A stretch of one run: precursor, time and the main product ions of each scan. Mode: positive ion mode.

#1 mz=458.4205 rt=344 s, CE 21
68.9597: 23
78.8945: 20
88.1121: 100
119.0260: 20
177.1660: 20
407.7922: 22
410.6750: 21

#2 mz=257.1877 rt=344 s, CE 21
195.0123: 3
196.0054: 3
257.1876: 100

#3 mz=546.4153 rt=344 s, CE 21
62.0520: 18
62.9770: 17
76.9571: 20
156.1381: 100
181.9748: 20
184.2305: 21
222.9671: 22
333.7715: 20
399.2735: 25
465.2654: 20

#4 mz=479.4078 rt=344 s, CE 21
71.0854: 5
88.1120: 100
89.1154: 23
203.0854: 11

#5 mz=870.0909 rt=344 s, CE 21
117.0328: 75
271.9069: 97
337.0364: 91
413.2626: 94
497.9454: 85
697.9191: 100
762.0552: 89
814.4167: 76

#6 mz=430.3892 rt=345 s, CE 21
60.0808: 83
64.9774: 15
65.0443: 8
80.0631: 10
158.9640: 100
203.0852: 54
221.0697: 8
235.2467: 9
311.2942: 11
430.3889: 49

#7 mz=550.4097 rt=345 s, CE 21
80.9479: 100
87.0895: 51
180.7882: 48
203.0710: 53
215.9704: 48
221.9619: 56
278.8328: 50
414.2703: 72
449.3283: 51
508.9738: 56

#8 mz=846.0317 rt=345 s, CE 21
99.9996: 28
165.8214: 27
184.0739: 100
230.9943: 27
257.7303: 29
364.0525: 32
404.2545: 28
461.5494: 27
545.7912: 30
627.6063: 34
675.3352: 30
730.2681: 33
786.8417: 28

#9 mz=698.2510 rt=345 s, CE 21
92.0074: 20
153.1723: 20
184.0732: 25
221.0850: 32
239.0947: 33
246.2077: 20
281.0503: 26
295.1028: 56
349.2177: 24
369.1199: 32
413.2650: 27
414.2696: 33
698.2589: 100

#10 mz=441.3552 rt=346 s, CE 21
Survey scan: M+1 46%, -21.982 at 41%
441.3546: 100

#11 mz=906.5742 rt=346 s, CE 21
205.1223: 3
219.1744: 7
355.0712: 4
443.1698: 54
499.2309: 11
555.2950: 12
563.2266: 10
591.2205: 14
609.2322: 38
611.3573: 5
647.2820: 4
703.3466: 5
731.4103: 3
906.5710: 100

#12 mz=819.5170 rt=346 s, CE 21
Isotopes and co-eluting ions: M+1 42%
181.9420: 16
184.0738: 21
203.0858: 95
279.2164: 18
413.2667: 100
414.2681: 22
430.9145: 23
446.0454: 18
691.3685: 16
815.0405: 20

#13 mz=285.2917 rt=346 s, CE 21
284.2949: 2
285.2980: 100

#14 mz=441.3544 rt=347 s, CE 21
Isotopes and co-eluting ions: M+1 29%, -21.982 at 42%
50.9269: 78
77.0251: 73
116.0354: 78
195.1709: 78
210.1567: 78
250.0945: 70
272.7168: 86
441.3592: 100

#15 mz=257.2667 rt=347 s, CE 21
68.9041: 1
194.0096: 1
195.0123: 1
196.0051: 1
244.7712: 1
257.2669: 100

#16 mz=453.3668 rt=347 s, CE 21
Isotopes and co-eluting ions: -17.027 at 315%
60.0808: 100
61.0841: 36
117.8803: 17
117.9220: 16
119.1172: 17
233.0137: 17
239.1478: 14
344.8884: 16
387.1022: 19
453.3600: 28

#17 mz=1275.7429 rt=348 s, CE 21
170.8329: 74
174.8030: 79
442.2715: 86
449.7853: 100
520.8320: 87
1116.6433: 79

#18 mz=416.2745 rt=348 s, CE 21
65.0187: 6
69.8900: 5
75.9743: 5
80.9039: 5
82.9449: 6
149.9108: 5
152.0606: 6
218.8138: 6
258.1575: 5
416.2756: 100

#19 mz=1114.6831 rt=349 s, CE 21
132.1721: 9
148.1798: 8
209.1166: 11
237.1119: 51
293.1747: 48
373.8758: 10
440.8969: 11
591.8307: 11
635.8431: 10
795.6360: 9
819.4649: 22
875.5322: 13
1097.6516: 20
1114.6798: 100

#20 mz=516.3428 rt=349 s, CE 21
334.0139: 11
473.2997: 69
516.3414: 100

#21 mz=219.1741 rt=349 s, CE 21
50.9357: 2
54.9880: 2
62.0281: 2
98.9429: 2
159.8020: 2
181.9852: 2
198.1047: 2
203.0857: 10
219.1743: 100

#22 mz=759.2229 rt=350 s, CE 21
149.0450: 10
184.0734: 45
221.0843: 7
239.0954: 5
281.0515: 12
299.0620: 15
300.0622: 10
341.0177: 6
359.0291: 8
360.0287: 6
416.0373: 7
429.0887: 9
504.1056: 8
759.2231: 100

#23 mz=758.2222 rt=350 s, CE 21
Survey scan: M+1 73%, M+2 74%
149.0448: 5
184.0731: 28
221.0842: 7
225.0430: 8
239.0956: 5
281.0511: 14
299.0618: 28
341.0176: 8
355.0699: 12
359.0285: 17
415.0363: 13
429.0883: 14
503.1078: 14
758.2211: 100

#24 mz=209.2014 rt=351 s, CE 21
149.0233: 31
167.0339: 4
209.2011: 100

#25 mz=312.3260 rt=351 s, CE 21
50.9749: 1
51.9934: 1
60.0506: 1
65.0708: 1
68.0130: 1
77.9053: 1
99.9359: 1
124.9783: 1
200.0822: 1
239.7907: 1
312.3260: 100

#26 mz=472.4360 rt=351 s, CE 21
82.9449: 79
102.1277: 100
128.8570: 38
413.2661: 63

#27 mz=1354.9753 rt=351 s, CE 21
246.5795: 87
335.3729: 92
799.4907: 100

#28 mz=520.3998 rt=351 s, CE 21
91.8785: 66
91.9465: 84
97.9927: 65
102.1279: 100
127.0913: 72
154.1223: 67
517.3665: 73

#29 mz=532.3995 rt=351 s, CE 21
142.1226: 100
152.0640: 11
156.1994: 12
238.1031: 12

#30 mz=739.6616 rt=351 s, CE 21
143.0672: 76
160.1122: 85
184.7998: 74
202.2012: 78
343.1851: 75
353.4219: 100
413.2686: 76

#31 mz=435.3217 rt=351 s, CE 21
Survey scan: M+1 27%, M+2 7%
50.0235: 28
60.0320: 38
119.1210: 32
162.1665: 34
418.7715: 42
435.3238: 100

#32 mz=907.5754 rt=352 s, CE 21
177.1395: 10
187.0893: 10
189.8884: 9
378.3720: 10
443.1701: 22
444.1727: 27
500.2370: 15
556.2957: 12
591.2206: 11
609.2316: 10
610.2304: 16
766.2393: 9
907.5775: 100

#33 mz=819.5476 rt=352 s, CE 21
105.1251: 10
136.8769: 10
165.1391: 11
184.0729: 16
203.0853: 64
211.9621: 10
313.6639: 10
429.2389: 100

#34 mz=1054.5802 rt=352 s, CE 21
253.6775: 82
412.5797: 91
555.7884: 98
568.5146: 100

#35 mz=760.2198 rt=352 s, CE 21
149.0448: 5
184.0732: 100
281.0518: 9
299.0621: 11
301.0593: 8
355.0688: 8
359.0273: 6
360.0266: 5
361.0266: 7
415.0359: 5
431.0883: 7
505.1057: 8
742.5384: 9
760.2206: 79

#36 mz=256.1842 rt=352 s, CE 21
88.0757: 2
102.0913: 2
194.0092: 5
256.1841: 100

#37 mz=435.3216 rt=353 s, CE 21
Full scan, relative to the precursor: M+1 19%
59.0862: 17
71.0855: 20
149.0233: 85
200.8222: 17
203.0852: 87
279.1597: 18
289.3292: 19
291.8324: 17
296.1023: 20
333.0883: 16
391.2850: 100
421.0182: 17

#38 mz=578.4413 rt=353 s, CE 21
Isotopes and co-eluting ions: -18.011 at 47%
157.0751: 84
255.7836: 100
366.9182: 87
396.1798: 82
428.8596: 94
430.2281: 96
500.0120: 83

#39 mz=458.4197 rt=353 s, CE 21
52.0098: 18
60.0436: 18
68.0886: 15
88.1121: 100
90.0745: 17
109.9091: 16
157.1151: 16
160.9361: 18
236.0238: 17
261.3262: 18

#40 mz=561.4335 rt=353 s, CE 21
61.9098: 45
67.9290: 41
158.9641: 100
160.0793: 43
193.9733: 42
387.4498: 41
466.0376: 49
529.3683: 51

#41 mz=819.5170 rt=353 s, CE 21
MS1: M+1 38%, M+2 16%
88.9322: 19
158.9634: 26
184.0732: 37
248.0878: 19
413.2663: 100
414.2697: 32
583.0718: 21

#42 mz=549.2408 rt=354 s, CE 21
73.8851: 24
172.7935: 21
264.7353: 22
266.2547: 23
413.2664: 100

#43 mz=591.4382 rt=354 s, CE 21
80.0647: 58
87.0480: 49
102.1276: 100
128.0815: 55
160.9388: 46
512.5806: 50

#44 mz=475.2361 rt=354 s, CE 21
85.0763: 35
88.8730: 24
93.9406: 27
189.7815: 25
211.9845: 24
316.2485: 28
335.1166: 91
363.1725: 37
475.2346: 100

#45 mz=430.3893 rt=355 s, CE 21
60.0808: 100
64.9774: 13
82.9762: 8
96.8674: 7
107.1388: 7
122.0842: 7
140.8151: 7
158.9639: 72
189.8133: 7
258.8911: 7
305.9906: 7
311.2950: 16
430.3878: 36

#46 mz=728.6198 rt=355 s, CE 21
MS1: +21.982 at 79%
95.0993: 22
106.1380: 23
184.0736: 100
186.0273: 21
187.8601: 25
220.7939: 22
245.0160: 25
313.9547: 22
347.0095: 24
588.6428: 26

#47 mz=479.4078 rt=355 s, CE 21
71.0856: 5
88.1121: 100
89.1154: 24

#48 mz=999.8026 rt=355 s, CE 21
117.0913: 77
170.9672: 50
199.7669: 51
234.8529: 54
235.9348: 52
441.6962: 52
485.4674: 50
535.6028: 50
687.4036: 53
716.5266: 100
855.6332: 58
910.5590: 65
969.7153: 62
983.7805: 83

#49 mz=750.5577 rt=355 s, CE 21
88.1121: 41
98.8997: 4
163.1678: 4
184.0733: 83
413.2658: 52
471.0052: 4
565.2263: 4
658.9104: 4
663.4534: 4
750.5616: 100

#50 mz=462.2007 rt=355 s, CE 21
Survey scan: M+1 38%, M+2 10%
163.0605: 23
181.0710: 14
203.0851: 6
237.0793: 100
385.1170: 63
462.2003: 26

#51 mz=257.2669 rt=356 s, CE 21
64.9912: 1
118.0642: 1
129.0876: 1
132.0544: 1
144.1680: 1
187.9413: 1
195.0128: 2
257.2668: 100

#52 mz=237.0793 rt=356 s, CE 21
107.0855: 3
120.9703: 1
131.0854: 33
222.1407: 3
237.0793: 100

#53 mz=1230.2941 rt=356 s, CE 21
217.2266: 75
233.9156: 71
662.9474: 100
799.8284: 74
839.3564: 76
907.4074: 81
943.6802: 80

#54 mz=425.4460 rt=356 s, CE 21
64.9776: 22
77.8982: 21
158.9643: 100
201.9999: 23
266.0609: 24
278.8926: 28
288.9224: 31
308.8016: 23
313.2162: 35
353.0569: 21
369.2795: 72
405.7290: 24
416.3055: 28

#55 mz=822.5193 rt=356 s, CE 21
91.9407: 30
169.0627: 27
184.0734: 100
225.9416: 33
236.9579: 27
254.0386: 28
377.6573: 29
550.2678: 34
616.6822: 30
645.1494: 28

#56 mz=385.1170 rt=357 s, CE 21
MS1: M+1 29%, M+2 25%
149.0447: 4
163.0604: 98
181.0710: 66
237.0792: 6
281.0509: 13
299.0614: 25
385.1167: 100

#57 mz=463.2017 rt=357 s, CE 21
56.9793: 5
74.0964: 100
150.1433: 6
163.0606: 24
164.0604: 9
181.0707: 18
237.0792: 75
238.0799: 79
258.9635: 6
281.1060: 5
356.0698: 6
385.1178: 6
386.1177: 91
463.2011: 47

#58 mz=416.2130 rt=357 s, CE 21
62.9740: 83
77.9738: 74
259.9649: 85
264.1305: 87
278.3002: 99
325.0579: 75
392.2879: 78
416.2181: 100

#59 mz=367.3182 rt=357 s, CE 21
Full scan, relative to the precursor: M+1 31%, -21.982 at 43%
367.2614: 2
367.3184: 100
367.3776: 7

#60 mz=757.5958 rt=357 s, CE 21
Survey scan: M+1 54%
281.0513: 5
299.0614: 7
355.0711: 4
359.0289: 4
367.3180: 7
413.2662: 100
415.0369: 4

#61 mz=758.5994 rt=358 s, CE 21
149.0449: 13
184.0733: 87
221.0845: 15
239.0945: 14
281.0510: 28
299.0615: 61
341.0189: 17
355.0692: 27
359.0280: 22
413.2663: 98
414.2697: 100
415.0360: 31
429.0890: 31
503.1078: 21

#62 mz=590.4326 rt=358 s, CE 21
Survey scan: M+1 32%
102.1277: 100
590.4335: 21

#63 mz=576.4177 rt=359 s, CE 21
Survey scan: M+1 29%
88.1121: 100
576.4175: 28

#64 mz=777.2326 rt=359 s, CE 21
184.0732: 100
355.0697: 13
356.0720: 6
372.1036: 5
777.2327: 13

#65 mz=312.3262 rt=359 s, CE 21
66.0526: 1
72.9216: 1
91.0962: 1
134.1581: 1
246.9888: 1
312.3260: 100

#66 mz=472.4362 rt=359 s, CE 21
80.9479: 10
82.9450: 12
102.1277: 100
109.1021: 8
115.0044: 9
144.9197: 9
164.0799: 8
359.4063: 10
409.4817: 9
413.2651: 11
414.2683: 18
472.4355: 16

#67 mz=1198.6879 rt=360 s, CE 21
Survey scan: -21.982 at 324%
132.9870: 1
226.0680: 1
336.0664: 23
337.0698: 5
705.5464: 1
884.6052: 6
885.6096: 13
886.6124: 1
1180.6774: 9
1198.6858: 100

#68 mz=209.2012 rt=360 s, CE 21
149.0232: 29
167.0339: 4
209.2010: 100

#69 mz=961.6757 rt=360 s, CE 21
301.1415: 4
413.2662: 100
414.2704: 5
571.3970: 15
961.6741: 8

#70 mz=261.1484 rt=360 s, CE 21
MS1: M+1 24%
149.0233: 100
261.1465: 28

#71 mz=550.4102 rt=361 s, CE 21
94.9807: 51
221.9612: 100
252.7804: 61
269.3329: 60
383.9707: 60

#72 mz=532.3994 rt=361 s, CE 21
57.9988: 12
65.0074: 12
142.1226: 100
323.8751: 11
326.9585: 12
397.1613: 11
413.2661: 24
478.7647: 13
532.3973: 22

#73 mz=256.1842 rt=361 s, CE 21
194.0091: 5
256.1841: 100

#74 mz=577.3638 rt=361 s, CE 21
88.1121: 100
89.1155: 12
102.1279: 5
462.3871: 4

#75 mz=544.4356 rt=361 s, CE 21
72.9248: 85
94.8590: 71
112.0076: 81
227.0833: 78
237.8524: 76
288.6988: 80
295.3509: 66
335.3445: 79
414.2683: 100

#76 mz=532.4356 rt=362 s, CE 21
142.1226: 100
145.9369: 10
211.1479: 10
220.7483: 12
238.9123: 10
245.1901: 11
285.9555: 12
374.1399: 10
390.7314: 12
413.2666: 34

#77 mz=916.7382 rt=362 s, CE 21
102.9183: 80
115.9377: 85
146.9399: 83
184.1016: 85
274.1081: 93
335.0725: 83
585.4296: 83
762.3060: 100
897.0119: 92

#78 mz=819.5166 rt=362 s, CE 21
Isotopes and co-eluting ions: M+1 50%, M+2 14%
137.9284: 10
168.8875: 12
184.0735: 23
337.2740: 15
385.2747: 12
429.2398: 100
819.5134: 15

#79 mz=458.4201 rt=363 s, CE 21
54.9835: 23
80.0405: 20
88.1120: 100
140.0597: 23
207.8759: 21
270.2845: 26
364.9046: 22

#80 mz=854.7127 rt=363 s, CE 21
117.0911: 76
175.1330: 44
217.0550: 26
233.1755: 33
244.1735: 23
397.1322: 23
480.8455: 23
541.3935: 90
542.3967: 100
644.0803: 25
667.7607: 23
837.6883: 58
847.9753: 24
854.7102: 57

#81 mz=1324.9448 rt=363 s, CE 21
147.1074: 100
174.1861: 88
215.0889: 81
279.3167: 90
859.7622: 85
1101.0490: 100

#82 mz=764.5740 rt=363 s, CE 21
102.1277: 100
184.0733: 31
219.9516: 6
413.2664: 11
455.5500: 6
535.2672: 6
569.3533: 7
764.5826: 46

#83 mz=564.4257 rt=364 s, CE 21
94.1186: 45
104.1069: 100
130.0209: 44
218.7477: 47
306.6929: 50
423.3842: 74

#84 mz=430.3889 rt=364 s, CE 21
57.9789: 7
60.0808: 59
64.9774: 11
98.9838: 8
101.1110: 7
130.0210: 8
158.9640: 100
251.0795: 8
311.2953: 10
430.3872: 27

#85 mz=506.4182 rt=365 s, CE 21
88.1123: 54
102.1278: 100
116.1068: 69
116.1435: 41
159.1907: 32
202.0668: 36
227.2009: 57
258.0882: 29
395.7195: 29

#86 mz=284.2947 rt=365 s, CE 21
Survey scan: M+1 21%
284.2946: 100

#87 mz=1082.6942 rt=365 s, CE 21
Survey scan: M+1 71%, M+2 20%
219.1746: 8
415.1743: 4
563.2274: 36
619.2899: 23
675.3519: 29
676.3528: 3
711.2794: 3
729.2901: 16
731.4147: 38
732.4185: 3
785.3536: 4
787.4780: 18
843.5379: 5
1082.6931: 100

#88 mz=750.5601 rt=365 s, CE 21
87.8852: 4
88.1121: 58
89.9429: 4
178.8958: 3
184.0732: 77
232.2920: 4
296.1319: 4
413.2672: 35
452.1373: 4
537.7757: 4
750.5623: 100

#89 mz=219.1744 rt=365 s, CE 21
72.9996: 2
107.0456: 2
219.1743: 100

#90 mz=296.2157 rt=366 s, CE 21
125.1072: 25
207.1856: 49
296.2155: 100

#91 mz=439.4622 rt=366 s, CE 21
104.9447: 85
110.9362: 97
121.0472: 83
240.1540: 100
428.4636: 85

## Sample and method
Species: Homo sapiens; human cytomegalovirus
MS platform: Thermo Orbitrap Exploris 240
Preparation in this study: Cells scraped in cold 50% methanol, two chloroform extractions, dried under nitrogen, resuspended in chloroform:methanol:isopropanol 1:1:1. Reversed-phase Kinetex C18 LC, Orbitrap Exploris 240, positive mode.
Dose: 100 ug/mL
Material: cultured primary fibroblast cells
Time: 72 hours post infection
Treatment: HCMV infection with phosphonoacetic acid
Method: positive mode, reversed phase C18
Strain: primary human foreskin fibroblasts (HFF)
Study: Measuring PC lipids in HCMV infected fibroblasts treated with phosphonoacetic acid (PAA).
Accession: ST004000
